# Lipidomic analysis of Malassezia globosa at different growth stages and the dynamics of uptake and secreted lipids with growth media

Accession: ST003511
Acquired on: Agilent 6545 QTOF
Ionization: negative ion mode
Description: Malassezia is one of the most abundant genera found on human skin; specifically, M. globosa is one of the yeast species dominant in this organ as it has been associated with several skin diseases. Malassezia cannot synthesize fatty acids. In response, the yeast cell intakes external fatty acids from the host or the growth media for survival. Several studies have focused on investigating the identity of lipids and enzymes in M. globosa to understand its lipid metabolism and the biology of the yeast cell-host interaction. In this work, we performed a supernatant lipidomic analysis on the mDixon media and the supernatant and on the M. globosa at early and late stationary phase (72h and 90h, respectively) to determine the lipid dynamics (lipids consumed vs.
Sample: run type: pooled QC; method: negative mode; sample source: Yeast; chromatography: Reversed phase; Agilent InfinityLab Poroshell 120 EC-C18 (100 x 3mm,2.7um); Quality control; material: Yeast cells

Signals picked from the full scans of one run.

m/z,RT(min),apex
247.024,5.09,1.1e3
838.584,5.13,1.4e3
221.024,5.15,1.2e3
119.025,5.16,1.4e3
116.026,5.17,1.3e3
155.874,5.21,1.2e3
218.031,5.32,1.3e3
107.025,5.32,1.7e3
129.021,5.33,1.1e3
174.024,5.35,1.1e3
105.017,5.41,1.3e3
147.008,5.45,1.0e3
246.026,5.46,1.4e3
109.041,5.50,1.3e3
277.218,5.53,1.6e3
247.025,5.55,1.3e3
146.907,5.57,1.0e3
221.800,5.62,1.0e3
232.013,5.68,1.2e3
174.007,5.68,1.6e3
176.020,5.69,1.2e3
119.025,5.71,1.2e3
174.007,5.71,1.5e3
284.269,5.71,1.1e3
233.009,5.73,1.7e3
107.025,5.76,1.6e3
186.008,5.77,1.1e3
255.234,5.77,1.2e3
227.202,5.78,2.0e3
171.831,5.80,1.5e3
207.011,5.84,1.4e3
225.795,5.85,1.1e3
881.548,5.89,1.1e3
115.921,5.89,1.5e3
793.497,5.89,1.0e3
837.523,5.90,1.2e3
425.265,5.91,1.6e3
408.275,5.91,1.5e3
749.470,5.92,1.1e3
428.302,5.92,1.7e3
147.009,5.92,1.3e3
384.294,5.92,1.3e3
403.283,5.93,1.3e3
401.292,5.94,2.0e3
454.297,5.94,1.2e3
354.302,5.94,1.2e3
105.017,5.98,1.5e3
232.013,6.01,1.2e3
249.021,6.01,1.6e3
402.303,6.04,1.0e3
105.017,6.05,1.6e3
245.030,6.05,1.0e3
797.529,6.06,1.1e3
119.026,6.08,1.1e3
753.503,6.08,1.2e3
709.476,6.10,2.0e3
955.970,6.10,1.6e3
577.398,6.11,3.2e3
621.424,6.11,2.9e3
165.979,6.11,2.5e3
665.450,6.12,3.1e3
187.003,6.12,1.7e3
107.025,6.12,1.3e3
116.025,6.17,1.2e3
103.001,6.17,1.4e3
191.016,6.18,1.6e3
339.328,6.18,1.1e3
177.017,6.18,1.3e3
132.013,6.19,1.7e3
174.024,6.20,1.4e3
147.009,6.22,1.5e3
303.234,6.22,1.3e3
113.003,6.22,1.2e3
174.007,6.23,1.8e3
174.828,6.23,1.5e3
325.257,6.25,1.5e3
235.022,6.25,1.0e3
413.272,6.26,2.1e3
414.273,6.27,1.1e3
412.275,6.27,1.5e3
247.024,6.27,1.4e3
220.027,6.27,1.1e3
385.259,6.27,1.1e3
607.515,6.27,1.0e3
415.270,6.28,1.9e3
371.263,6.28,1.6e3
429.267,6.28,1.2e3
232.013,6.29,1.4e3
233.010,6.32,2.4e3
246.027,6.32,1.4e3
143.901,6.33,1.3e3
176.020,6.33,1.2e3
190.020,6.33,1.1e3
248.025,6.34,2.0e3
175.004,6.34,2.7e3
175.021,6.34,1.4e3
380.319,6.37,1.2e3
822.591,6.37,1.1e3
201.023,6.38,1.7e3
245.030,6.39,1.1e3
